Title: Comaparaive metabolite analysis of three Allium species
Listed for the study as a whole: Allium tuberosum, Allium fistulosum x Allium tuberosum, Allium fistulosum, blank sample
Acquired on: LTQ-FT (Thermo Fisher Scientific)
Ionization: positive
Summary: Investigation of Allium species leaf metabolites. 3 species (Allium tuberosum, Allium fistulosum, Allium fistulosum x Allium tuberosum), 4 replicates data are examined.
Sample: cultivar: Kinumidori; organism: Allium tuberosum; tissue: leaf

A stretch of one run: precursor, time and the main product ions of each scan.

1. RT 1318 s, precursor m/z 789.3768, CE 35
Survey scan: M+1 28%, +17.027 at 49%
389.071 22
449.078 18
618.371 18
626.267 20
627.249 25
690.812 19
740.000 49
757.113 27
758.135 27
760.463 24
763.709 38
771.250 81
772.472 52
777.816 100

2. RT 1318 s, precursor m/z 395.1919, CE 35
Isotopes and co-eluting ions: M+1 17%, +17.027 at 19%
231.169 12
264.269 14
281.106 19
289.252 17
335.053 24
348.894 12
351.093 46
366.293 16
368.128 15
377.132 100
378.975 24
379.846 52
385.799 18
391.842 12

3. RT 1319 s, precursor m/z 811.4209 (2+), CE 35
666.053 21
680.065 86
681.011 16
722.350 12
723.055 12
736.397 100
737.103 96
788.096 28
793.544 11
801.734 11
1065.558 10
1164.583 28
1165.555 19
1221.578 11

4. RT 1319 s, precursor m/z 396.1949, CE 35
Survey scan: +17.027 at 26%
230.895 7
232.001 11
248.948 6
250.027 7
341.976 4
360.111 7
377.874 100
381.008 5

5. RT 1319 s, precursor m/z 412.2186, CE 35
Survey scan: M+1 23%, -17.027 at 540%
309.066 12
325.105 100
326.111 96
344.128 18
352.043 46
352.769 11
367.977 36
381.345 13
383.960 18
394.122 79
395.218 33
396.052 21
396.960 71
398.190 20

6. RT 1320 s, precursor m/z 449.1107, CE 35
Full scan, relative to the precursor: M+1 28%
363.125 16
405.125 100

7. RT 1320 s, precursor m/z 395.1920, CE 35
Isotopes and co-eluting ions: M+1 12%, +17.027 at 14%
135.147 11
202.871 13
248.950 19
291.058 19
309.151 20
323.352 23
351.047 100
367.382 20
369.336 11
371.205 16
377.056 63
378.999 55
379.970 43
390.969 21

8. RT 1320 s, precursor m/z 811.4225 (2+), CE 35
666.052 13
679.892 30
680.562 26
722.625 10
736.579 100
737.551 15
787.784 8
788.493 13
793.219 7
802.169 7
1065.493 8
1164.578 14
1165.555 10
1221.562 6

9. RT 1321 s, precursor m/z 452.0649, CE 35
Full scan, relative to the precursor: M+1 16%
271.269 100
312.181 12
329.320 15
330.262 12
397.007 15
405.993 41
407.356 15
408.076 40
411.063 12
418.755 15
422.227 13
433.419 56
434.151 41
437.194 47

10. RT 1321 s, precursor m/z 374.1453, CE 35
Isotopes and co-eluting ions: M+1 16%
127.113 32
175.127 7
194.924 13
199.070 11
216.942 21
231.048 23
234.899 11
248.182 6
249.119 17
266.109 8
303.080 17
321.297 17
338.271 14
338.923 100

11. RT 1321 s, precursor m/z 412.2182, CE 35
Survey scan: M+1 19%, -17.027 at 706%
283.202 6
309.018 9
324.989 62
326.106 100
341.286 5
342.997 7
352.053 27
367.907 25
381.316 11
384.196 9
393.996 18
395.209 5
396.123 5
397.036 26

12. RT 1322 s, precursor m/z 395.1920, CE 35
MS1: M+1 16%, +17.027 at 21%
127.068 6
129.064 6
146.960 7
231.023 16
233.038 9
248.916 16
309.075 13
323.178 6
349.188 7
351.199 79
359.178 8
376.395 18
377.091 100
380.056 13

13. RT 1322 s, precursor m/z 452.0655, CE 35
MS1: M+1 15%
271.240 29
282.990 10
319.907 15
358.276 11
393.346 14
405.875 100
407.038 33
408.081 33
411.001 29
416.280 11
420.181 10
433.171 35
434.152 70
435.074 14

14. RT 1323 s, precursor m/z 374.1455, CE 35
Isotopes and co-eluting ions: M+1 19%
127.024 29
171.209 5
175.085 10
195.032 8
199.140 9
217.054 22
230.989 22
234.857 9
248.008 9
249.104 15
266.091 6
303.068 14
320.837 43
338.898 100

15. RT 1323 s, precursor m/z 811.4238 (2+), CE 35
665.777 8
666.535 8
680.062 50
681.008 10
722.358 6
723.137 9
736.615 100
737.476 22
788.117 17
793.573 7
801.799 6
1065.452 7
1164.555 16
1165.577 11

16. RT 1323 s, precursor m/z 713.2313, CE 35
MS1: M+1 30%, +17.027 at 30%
474.841 15
477.154 21
518.937 16
554.769 11
578.698 24
623.789 15
627.145 30
629.445 25
668.733 15
677.464 100
678.226 14
688.548 13
694.584 20
695.263 73

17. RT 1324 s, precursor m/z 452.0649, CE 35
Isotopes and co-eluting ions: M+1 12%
241.071 11
252.220 13
271.253 24
311.241 11
326.095 12
380.180 21
406.063 100
407.120 17
408.118 26
410.920 14
422.180 17
425.111 14
433.126 46
434.184 85

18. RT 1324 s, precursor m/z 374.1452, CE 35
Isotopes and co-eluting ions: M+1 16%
127.037 27
171.172 7
175.107 12
195.047 7
199.123 8
217.040 21
231.131 14
235.049 10
248.172 11
249.021 17
266.114 7
303.118 12
320.895 50
338.884 100

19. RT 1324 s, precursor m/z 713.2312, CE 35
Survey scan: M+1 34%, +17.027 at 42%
534.883 48
551.055 16
559.852 16
579.043 18
619.107 15
627.024 26
641.926 15
659.247 23
668.415 24
669.133 51
671.027 14
676.888 33
677.701 86
695.090 100

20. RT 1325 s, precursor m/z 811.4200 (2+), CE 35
665.829 10
666.581 11
680.064 72
681.076 17
722.451 11
723.119 15
736.330 81
737.023 100
788.120 26
793.204 11
801.677 11
1065.507 11
1164.574 26
1165.511 18

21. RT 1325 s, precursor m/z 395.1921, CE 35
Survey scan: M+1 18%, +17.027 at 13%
147.138 4
309.031 21
333.274 4
351.084 100
367.085 9
376.943 25
378.974 6
379.999 14
380.995 7
386.467 6

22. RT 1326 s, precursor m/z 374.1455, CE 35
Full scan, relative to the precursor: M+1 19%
127.080 28
175.030 14
194.906 11
199.067 12
217.078 19
231.095 16
235.144 8
248.137 9
249.019 15
266.117 8
303.039 13
321.096 45
338.370 19
338.991 100

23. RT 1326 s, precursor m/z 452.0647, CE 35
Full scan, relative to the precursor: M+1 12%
271.256 87
289.346 15
302.122 14
312.233 23
327.989 14
397.354 27
405.685 75
409.146 13
411.198 23
416.058 20
419.273 12
433.279 100
434.415 62
437.006 15

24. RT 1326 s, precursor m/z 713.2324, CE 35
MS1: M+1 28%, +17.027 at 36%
417.309 25
476.877 21
535.072 49
551.299 21
559.372 55
582.388 26
607.406 20
627.035 27
645.180 20
668.921 26
677.222 80
677.908 56
682.959 30
695.144 100

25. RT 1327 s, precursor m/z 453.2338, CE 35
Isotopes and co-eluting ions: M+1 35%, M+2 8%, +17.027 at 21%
163.098 25
271.123 15
289.056 25
291.116 17
306.951 64
362.921 10
366.995 9
407.127 25
408.116 12
409.319 19
417.306 15
425.422 11
435.016 100
443.700 9

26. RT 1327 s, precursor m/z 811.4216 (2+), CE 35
666.079 13
679.782 27
680.549 34
722.602 13
736.582 100
737.503 21
787.771 9
788.589 14
793.554 8
801.729 9
1065.538 6
1164.548 19
1165.543 9
1221.532 8

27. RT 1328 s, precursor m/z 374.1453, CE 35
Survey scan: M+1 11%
127.015 29
171.131 6
175.129 9
194.874 13
199.099 11
217.074 21
230.955 19
234.879 13
248.088 8
249.047 15
266.036 8
303.074 16
320.908 45
338.846 100

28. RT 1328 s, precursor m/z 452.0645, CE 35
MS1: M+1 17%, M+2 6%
271.228 83
289.229 29
325.396 13
370.687 16
391.103 9
405.968 100
407.045 15
408.191 14
411.157 18
424.435 10
433.276 85
434.147 35
437.128 14
438.159 10

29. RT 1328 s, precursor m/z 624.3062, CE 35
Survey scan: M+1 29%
259.106 13
294.110 5
312.214 9
330.147 100
440.190 14
606.126 5

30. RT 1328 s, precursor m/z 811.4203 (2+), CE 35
665.822 9
666.562 8
680.104 48
681.086 8
722.665 11
736.549 100
737.498 19
788.103 18
788.983 6
793.549 8
1065.473 7
1164.512 15
1165.547 9
1221.581 7

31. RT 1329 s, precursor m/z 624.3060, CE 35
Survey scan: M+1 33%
259.120 14
294.131 5
312.152 9
330.190 100
440.107 14

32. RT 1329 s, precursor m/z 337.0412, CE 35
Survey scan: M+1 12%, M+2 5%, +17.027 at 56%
117.111 8
123.049 13
153.117 6
155.147 6
183.043 8
197.053 100
201.035 6
213.095 16
214.950 68
263.079 7
276.982 8
301.065 28
318.978 54
320.956 10

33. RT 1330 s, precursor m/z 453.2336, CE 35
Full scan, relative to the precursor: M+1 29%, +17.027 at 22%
146.884 11
163.035 36
209.154 11
267.145 14
271.073 10
275.021 25
306.974 71
393.004 17
407.187 30
425.213 21
434.053 23
434.657 37
435.297 100
438.472 25

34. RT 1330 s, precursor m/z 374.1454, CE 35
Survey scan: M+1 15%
127.015 31
175.185 7
189.192 10
194.813 6
199.120 9
217.007 25
230.903 27
235.169 13
248.076 11
248.982 7
303.043 10
320.784 56
328.201 7
338.875 100

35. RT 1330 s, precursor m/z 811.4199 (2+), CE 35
665.795 7
666.554 7
680.099 46
681.069 12
722.567 13
736.613 100
737.565 16
788.172 16
793.269 8
801.750 7
1065.473 6
1164.540 18
1165.517 9
1221.547 6

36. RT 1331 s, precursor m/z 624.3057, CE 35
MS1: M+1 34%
259.183 13
294.229 5
312.125 9
330.138 100
440.247 12
606.068 5

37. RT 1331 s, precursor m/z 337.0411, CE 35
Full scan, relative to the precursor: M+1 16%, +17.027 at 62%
117.049 8
122.974 11
153.032 6
155.017 6
182.989 8
197.046 100
201.051 7
213.055 14
215.041 50
263.009 9
277.066 8
301.029 27
319.076 63
321.052 10

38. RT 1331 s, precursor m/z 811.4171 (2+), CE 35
665.859 12
666.700 12
680.052 76
681.041 17
723.052 13
736.299 100
737.028 97
788.113 27
793.539 13
801.741 11
1065.511 15
1164.529 30
1165.574 16
1221.620 10

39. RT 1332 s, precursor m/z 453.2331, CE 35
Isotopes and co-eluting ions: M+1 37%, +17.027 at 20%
162.986 20
291.219 40
307.095 19
317.070 11
380.132 14
406.666 11
407.269 18
408.275 11
409.127 20
416.437 10
423.136 18
425.198 15
434.366 100
435.230 74

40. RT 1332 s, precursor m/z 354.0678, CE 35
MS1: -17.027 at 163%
255.136 4
266.861 6
279.067 5
294.069 4
326.057 7
335.297 9
336.281 8
337.149 11
338.009 100
339.105 14

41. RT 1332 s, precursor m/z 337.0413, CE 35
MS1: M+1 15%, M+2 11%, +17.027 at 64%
116.959 7
123.037 11
153.078 5
182.968 6
197.048 100
201.052 6
213.003 8
215.066 36
227.093 5
263.054 7
277.070 5
300.975 25
318.970 68
320.983 9

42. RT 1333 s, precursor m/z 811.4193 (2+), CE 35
666.053 10
680.079 49
680.916 10
722.329 6
723.065 10
736.628 100
737.562 19
788.098 17
793.553 7
801.705 6
1065.539 9
1164.556 17
1165.517 9
1221.595 7

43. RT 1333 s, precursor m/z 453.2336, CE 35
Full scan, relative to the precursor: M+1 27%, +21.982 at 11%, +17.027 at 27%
163.005 12
289.279 20
307.098 49
326.781 19
367.052 16
406.910 49
408.987 15
411.018 22
426.048 15
434.191 100
435.134 96
436.081 21
438.052 15
438.986 12

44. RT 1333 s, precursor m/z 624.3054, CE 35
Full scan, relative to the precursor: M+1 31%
259.114 14
294.131 5
312.229 10
330.170 100
440.136 15
606.136 5

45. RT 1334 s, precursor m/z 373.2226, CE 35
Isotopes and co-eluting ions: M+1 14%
119.094 12
133.110 17
175.192 100
193.086 19
211.147 65
313.179 6
327.143 7
355.093 38
357.088 13
364.756 4

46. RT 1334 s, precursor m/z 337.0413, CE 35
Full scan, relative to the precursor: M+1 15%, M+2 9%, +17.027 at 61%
117.037 6
123.043 11
183.059 6
197.017 100
201.049 4
212.987 9
214.014 6
214.821 45
262.898 8
277.075 5
283.081 4
301.014 23
318.949 60
320.898 11

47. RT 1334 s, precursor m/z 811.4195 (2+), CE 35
665.817 16
666.551 12
680.085 82
680.977 20
722.405 11
723.074 14
736.425 100
737.074 91
788.203 31
793.279 15
801.705 10
1065.527 11
1164.567 25
1165.573 15

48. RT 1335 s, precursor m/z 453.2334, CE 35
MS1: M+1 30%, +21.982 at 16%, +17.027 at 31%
163.052 34
274.909 16
289.056 40
307.009 88
341.125 15
406.996 81
409.183 48
423.182 38
434.413 49
435.235 100
436.443 29
438.423 14
442.795 17
444.830 19

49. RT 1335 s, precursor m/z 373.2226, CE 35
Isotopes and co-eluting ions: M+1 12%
119.138 9
133.178 14
175.200 100
192.978 22
211.050 57
313.348 14
327.181 11
329.179 8
341.173 18
345.284 7
355.177 42
356.169 6
357.053 13
364.173 4

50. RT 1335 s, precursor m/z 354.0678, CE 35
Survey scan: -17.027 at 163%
266.942 10
272.791 4
278.921 5
294.114 6
309.103 6
310.134 4
322.079 7
326.097 6
335.234 11
336.283 11
337.920 100
338.983 41
340.112 5

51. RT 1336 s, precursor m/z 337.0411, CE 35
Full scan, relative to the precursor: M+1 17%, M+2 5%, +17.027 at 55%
114.048 5
117.011 7
123.025 14
183.012 6
197.065 100
201.066 6
213.109 9
214.241 6
214.914 44
227.016 5
262.980 9
301.016 22
319.081 66
320.949 18

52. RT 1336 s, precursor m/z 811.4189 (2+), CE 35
665.851 15
666.700 11
680.082 81
681.034 17
722.669 21
736.357 100
737.045 87
788.111 32
793.561 12
801.672 10
1065.458 13
1164.558 29
1165.584 16
1221.631 13

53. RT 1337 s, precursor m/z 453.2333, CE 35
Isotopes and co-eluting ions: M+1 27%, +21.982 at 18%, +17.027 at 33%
163.064 41
291.079 19
306.912 100
345.327 16
407.126 76
409.175 15
410.447 20
411.237 12
417.075 15
425.127 16
435.305 66
436.697 33
438.075 31
438.895 20

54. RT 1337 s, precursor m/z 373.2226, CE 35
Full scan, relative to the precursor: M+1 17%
133.110 10
175.215 100
193.017 17
211.117 58
313.239 29
327.209 10
329.001 9
341.197 11
345.047 11
346.133 6
355.096 52
355.974 7
357.047 19
358.271 8

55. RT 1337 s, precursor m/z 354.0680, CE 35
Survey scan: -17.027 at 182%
293.962 6
336.292 5
337.273 10
338.023 100
339.103 15

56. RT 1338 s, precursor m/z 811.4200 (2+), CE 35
665.831 9
666.635 6
679.845 30
680.575 28
722.675 15
736.572 100
737.533 23
787.862 12
788.622 15
793.141 7
801.724 8
1065.559 10
1164.522 18
1165.551 9

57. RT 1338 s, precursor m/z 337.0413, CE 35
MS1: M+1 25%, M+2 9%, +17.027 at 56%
117.080 4
123.024 16
182.899 10
197.053 100
201.036 6
212.964 7
214.167 11
215.027 36
253.168 11
263.000 6
301.067 26
318.337 6
319.078 76
320.961 28

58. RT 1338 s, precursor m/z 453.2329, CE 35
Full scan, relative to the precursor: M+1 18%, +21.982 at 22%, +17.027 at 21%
162.963 20
275.147 15
286.910 16
291.358 17
306.999 21
330.857 24
333.128 24
363.812 16
397.991 14
407.110 34
429.650 17
434.373 47
435.155 100
436.529 19

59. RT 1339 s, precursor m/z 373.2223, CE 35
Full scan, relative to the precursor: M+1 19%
119.134 12
133.052 11
163.157 7
193.200 13
211.059 69
313.075 46
326.934 10
341.113 20
345.069 7
355.017 100
356.217 10
357.046 19
362.748 9
363.936 13

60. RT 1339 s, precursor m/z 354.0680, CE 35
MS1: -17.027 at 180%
336.267 6
337.192 5
337.975 100
338.972 19
